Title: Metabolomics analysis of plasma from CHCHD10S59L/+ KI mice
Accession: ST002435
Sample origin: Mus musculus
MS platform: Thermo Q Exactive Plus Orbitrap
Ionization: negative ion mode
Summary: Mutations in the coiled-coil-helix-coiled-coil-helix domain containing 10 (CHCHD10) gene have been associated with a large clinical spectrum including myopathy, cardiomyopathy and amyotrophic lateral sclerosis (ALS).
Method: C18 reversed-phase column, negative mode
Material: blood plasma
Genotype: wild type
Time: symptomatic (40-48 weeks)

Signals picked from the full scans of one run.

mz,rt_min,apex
675.295,13.06,2.6e5
478.294,13.06,2.5e5
576.865,13.06,2.1e5
379.922,13.06,1.7e5
607.307,13.06,5.4e5
294.954,13.06,2.6e5
325.200,13.07,2.2e5
528.287,13.07,1.9e5
674.291,13.07,8.0e5
184.915,13.07,3.5e5
810.267,13.08,1.8e5
540.321,13.09,5.9e5
742.279,13.09,3.4e5
345.244,13.09,2.4e5
668.274,13.09,1.9e5
114.933,13.09,6.7e5
175.959,13.09,4.6e5
403.208,13.09,2.5e5
335.221,13.10,6.5e5
298.247,13.10,2.1e5
97.930,13.10,1.8e5
114.989,13.10,1.8e5
557.163,13.10,1.6e5
297.244,13.11,1.0e6
299.920,13.11,1.7e5
271.228,13.12,4.2e5
115.932,13.12,2.4e5
700.307,13.13,6.1e5
768.295,13.13,2.8e5
279.128,13.14,1.8e5
100.925,13.15,4.4e5
421.258,13.15,3.6e5
590.338,13.15,1.6e5
337.200,13.17,3.4e5
656.320,13.17,3.4e5
341.213,13.19,6.4e5
114.933,13.19,7.0e5
367.247,13.19,2.5e5
524.279,13.21,3.3e5
476.279,13.21,4.8e5
594.303,13.21,2.9e5
401.208,13.21,2.6e5
488.296,13.21,2.3e5
333.221,13.22,6.1e5
500.279,13.22,3.4e5
514.285,13.22,1.8e5
453.302,13.22,1.8e5
243.197,13.22,3.7e5
413.292,13.23,4.9e5
457.333,13.23,3.0e5
319.228,13.23,2.3e5
193.090,13.23,2.0e5
295.228,13.24,7.9e5
407.281,13.24,6.6e5
499.294,13.24,3.2e5
362.941,13.24,2.7e5
342.172,13.24,8.4e5
662.291,13.24,1.6e5
363.216,13.25,1.6e5
343.228,13.25,2.3e5
547.283,13.25,2.1e5
498.290,13.26,9.8e5
465.215,13.26,3.5e5
443.350,13.26,3.2e5
650.869,13.26,3.0e5
712.406,13.26,2.5e5
249.150,13.26,2.3e5
347.260,13.26,2.7e5
656.886,13.26,2.1e5
644.852,13.27,1.7e5
321.244,13.27,1.6e5
132.942,13.27,3.0e5
118.926,13.27,4.5e5
100.932,13.27,2.4e5
97.930,13.27,2.0e5
444.973,13.27,1.9e5
128.949,13.28,5.1e5
134.894,13.28,4.3e5
157.123,13.28,2.5e5
209.085,13.28,2.3e5
133.923,13.28,2.2e5
351.203,13.29,4.5e5
325.170,13.29,1.9e5
110.975,13.29,1.8e5
748.307,13.29,4.6e5
313.112,13.29,3.2e5
792.295,13.29,2.5e5
503.340,13.29,1.6e5
552.310,13.30,2.1e5
578.303,13.31,2.4e5
167.032,13.31,2.4e5
145.050,13.31,6.8e5
554.303,13.32,9.7e5
724.307,13.32,7.1e5
528.307,13.32,2.4e5
830.266,13.32,2.3e5
342.114,13.32,1.8e5
660.262,13.32,1.8e5
768.295,13.32,8.3e5
636.262,13.32,6.3e5
836.282,13.32,3.3e5
519.252,13.32,2.6e5
704.250,13.32,2.0e5
504.310,13.33,1.1e6
762.278,13.33,4.0e5
695.294,13.33,2.1e5
650.278,13.34,6.3e5
415.271,13.34,3.2e5
556.299,13.34,3.0e5
622.291,13.34,2.4e5
528.310,13.34,2.3e5
437.291,13.35,5.0e5
651.280,13.35,2.7e5
256.156,13.35,1.0e6
224.129,13.35,8.1e5
102.956,13.35,2.8e5
769.298,13.35,2.6e5
535.292,13.36,1.1e6
634.325,13.36,5.8e5
512.270,13.36,2.3e5
224.185,13.36,2.0e5
441.286,13.36,1.8e5
694.290,13.36,6.7e5
505.313,13.36,3.7e5
678.313,13.36,1.8e5
555.306,13.37,3.1e5
297.244,13.37,7.7e5
279.233,13.37,2.4e5
173.925,13.39,5.2e5
387.157,13.39,4.8e5
542.338,13.39,9.7e5
670.290,13.39,1.9e5
480.310,13.41,3.3e5
369.244,13.41,2.3e5
738.422,13.42,3.4e5
464.295,13.43,2.1e5
159.946,13.43,2.0e5
100.932,13.43,2.2e5
327.255,13.44,8.3e5
452.279,13.44,4.4e5
545.276,13.44,3.3e5
423.276,13.44,2.6e5
339.216,13.45,7.0e5
497.274,13.45,1.7e5
118.926,13.46,4.3e5
367.190,13.46,1.7e5
552.332,13.46,9.7e5
421.297,13.46,5.4e5
295.228,13.46,2.3e5
499.294,13.47,3.5e5
495.382,13.47,2.1e5
581.327,13.47,1.8e5
566.278,13.48,1.6e5
576.865,13.48,1.6e5
485.280,13.48,4.6e5
249.964,13.48,1.6e5
102.956,13.49,4.5e5
294.954,13.49,2.3e5
372.902,13.49,2.2e5
413.292,13.49,1.7e5
514.894,13.50,5.4e5
198.931,13.50,3.7e5
328.904,13.50,2.7e5
452.924,13.50,6.8e5
520.911,13.50,4.1e5
440.890,13.50,2.5e5
134.894,13.50,2.3e5
100.932,13.50,2.2e5
508.877,13.50,1.9e5
446.907,13.51,7.7e5
297.244,13.51,3.6e5
323.260,13.51,1.8e5
104.953,13.51,1.7e5
582.882,13.52,3.6e5
184.915,13.52,3.2e5
379.157,13.52,2.7e5
588.898,13.52,2.7e5
299.260,13.52,2.5e5
279.128,13.52,1.8e5
656.886,13.52,1.6e5
530.285,13.52,6.6e5
304.915,13.52,3.7e5
650.869,13.52,2.0e5
488.324,13.52,1.9e5
287.223,13.53,1.7e5
614.348,13.53,4.7e5
451.307,13.54,2.1e5
496.275,13.55,3.0e5
333.229,13.56,1.8e5
467.303,13.56,2.4e5
283.228,13.56,1.8e5
380.237,13.56,1.6e5
598.291,13.57,3.4e5
443.302,13.57,2.9e5
224.129,13.58,9.2e5
559.396,13.58,1.9e5
482.316,13.58,1.6e5
256.156,13.58,1.0e6
670.290,13.58,9.2e5
379.235,13.58,6.7e5
540.665,13.58,1.8e5
628.282,13.58,1.6e5
544.343,13.59,1.8e5
627.280,13.60,5.1e5
613.265,13.60,4.4e5
417.286,13.60,2.5e5
255.233,13.60,4.4e5
399.276,13.60,2.9e5
670.396,13.60,1.9e5
281.143,13.60,1.6e5
568.354,13.61,2.2e5
529.305,13.61,2.0e5
313.275,13.61,1.9e5
610.325,13.61,8.0e5
157.011,13.61,1.8e5
738.277,13.61,5.9e5
532.299,13.61,5.4e5
678.312,13.61,3.1e5
171.946,13.61,2.0e5
539.998,13.61,1.9e5
401.310,13.61,1.7e5
531.307,13.62,5.4e5
671.293,13.62,3.5e5
513.391,13.63,1.6e5
495.298,13.64,1.6e5
117.918,13.64,9.6e5
594.342,13.64,4.0e5
539.418,13.64,2.5e5
342.265,13.65,2.4e5
680.251,13.65,2.7e5
806.502,13.66,2.0e5
299.260,13.66,2.6e5
134.864,13.66,1.6e5
739.282,13.67,2.1e5
351.255,13.67,1.9e5
117.918,13.67,1.0e6
694.265,13.67,2.5e5
478.294,13.67,2.4e5
813.285,13.67,1.7e5
525.308,13.67,1.7e5
745.298,13.68,3.8e5
658.335,13.68,3.8e5
806.265,13.68,3.6e5
297.244,13.69,7.8e5
501.307,13.69,2.1e5
557.327,13.69,7.2e5
356.130,13.69,4.3e5
443.302,13.70,3.0e5
344.281,13.70,2.8e5
584.357,13.70,3.2e5
425.148,13.70,2.5e5
431.318,13.70,1.8e5
529.305,13.70,1.6e5
429.286,13.70,1.6e5
295.189,13.71,9.9e5
812.282,13.71,4.6e5
558.329,13.71,2.9e5
375.133,13.71,2.0e5
227.201,13.71,5.6e5
357.160,13.71,3.0e5
414.136,13.71,2.7e5
431.164,13.72,2.6e5
363.177,13.72,2.4e5
269.188,13.72,1.6e5
744.295,13.72,1.1e6
117.918,13.72,1.1e6
429.302,13.73,1.8e5
257.213,13.73,2.3e5
445.297,13.74,5.5e5
421.227,13.74,2.8e5
399.276,13.75,5.2e5
102.956,13.76,3.7e5
313.239,13.76,2.9e5
435.312,13.76,6.4e5
100.932,13.77,6.3e5
367.247,13.77,3.1e5
483.381,13.78,2.0e5
382.182,13.78,1.7e5
634.373,13.78,1.6e5
115.932,13.79,3.0e5
341.270,13.79,2.3e5
401.143,13.79,2.1e5
115.887,13.79,1.6e5
100.925,13.79,5.0e5
369.205,13.79,3.6e5
666.400,13.79,1.7e5
498.291,13.79,1.7e5
377.143,13.79,5.1e5
132.941,13.79,3.6e5
75.007,13.79,2.4e5
285.244,13.80,6.6e5
489.308,13.80,4.6e5
406.146,13.80,2.1e5
277.218,13.81,9.6e5
345.205,13.81,3.2e5
114.989,13.81,1.9e5
335.260,13.82,3.6e5
704.329,13.82,2.1e5
507.329,13.82,2.5e5
509.396,13.82,2.1e5
638.278,13.83,4.2e5
415.226,13.83,1.6e5
652.293,13.83,4.7e5
556.318,13.83,6.6e5
697.310,13.83,2.0e5
558.315,13.83,2.0e5
764.293,13.84,3.5e5
832.281,13.84,2.1e5
770.310,13.85,7.4e5
703.326,13.85,6.6e5
671.269,13.85,1.8e5
767.244,13.85,8.9e5
506.325,13.85,8.6e5
312.255,13.85,4.5e5
624.306,13.86,2.0e5
765.296,13.87,1.6e5
636.341,13.87,5.0e5
696.305,13.87,4.7e5
102.956,13.87,3.1e5
217.952,13.87,2.1e5
838.298,13.87,3.3e5
421.297,13.88,2.8e5
171.102,13.88,2.2e5
173.925,13.89,4.4e5
565.384,13.89,4.1e5
487.368,13.89,2.3e5
115.932,13.90,2.5e5
650.405,13.91,4.0e5
131.943,13.92,1.1e6
115.907,13.92,3.0e5
326.270,13.92,3.0e5
321.205,13.93,4.0e5
157.086,13.93,1.9e5
383.176,13.94,2.8e5
389.193,13.94,2.6e5
457.180,13.94,1.8e5
297.244,13.94,5.8e5
449.328,13.94,4.9e5
519.151,13.94,1.7e5
477.308,13.95,1.7e5
682.431,13.95,3.4e5
382.146,13.95,3.4e5
451.164,13.95,2.0e5
712.442,13.98,2.8e5
524.337,13.98,1.8e5
370.146,13.99,2.6e5
309.205,13.99,1.9e5
102.956,14.00,4.6e5
221.947,14.00,4.4e5
317.952,14.00,2.7e5
84.989,14.00,2.4e5
194.924,14.00,1.8e5
325.170,14.00,1.7e5
520.911,14.00,9.5e5
61.987,14.00,6.4e5
110.975,14.00,6.2e5
146.960,14.00,5.3e5
279.128,14.00,2.7e5
149.027,14.00,2.5e5
339.148,14.00,2.4e5
325.148,14.00,1.8e5
417.304,14.00,1.7e5
322.887,14.00,1.6e5
256.156,14.01,1.0e6
132.941,14.01,9.9e5
224.129,14.01,9.5e5
391.289,14.01,8.6e5
265.148,14.01,8.5e5
100.932,14.01,7.6e5
375.276,14.01,5.9e5
535.386,14.01,5.8e5
133.923,14.01,5.6e5
380.190,14.01,4.5e5
97.930,14.01,4.4e5
650.869,14.01,4.3e5
353.201,14.01,4.2e5
293.180,14.01,3.4e5
327.127,14.01,3.0e5
489.363,14.01,2.8e5
365.247,14.01,2.7e5
323.190,14.01,2.1e5
159.978,14.01,1.9e5
104.953,14.01,1.8e5
385.939,14.01,1.7e5
385.315,14.01,1.6e5
786.844,14.01,1.6e5
309.175,14.01,6.4e5
226.966,14.01,6.1e5
588.899,14.01,5.2e5
192.928,14.01,4.4e5
508.877,14.01,4.0e5
549.402,14.01,3.6e5
417.341,14.01,3.4e5
171.946,14.01,2.7e5
401.310,14.01,2.7e5
433.336,14.01,2.5e5
656.886,14.01,2.5e5
307.159,14.01,2.5e5
225.124,14.01,2.4e5
439.202,14.01,2.1e5
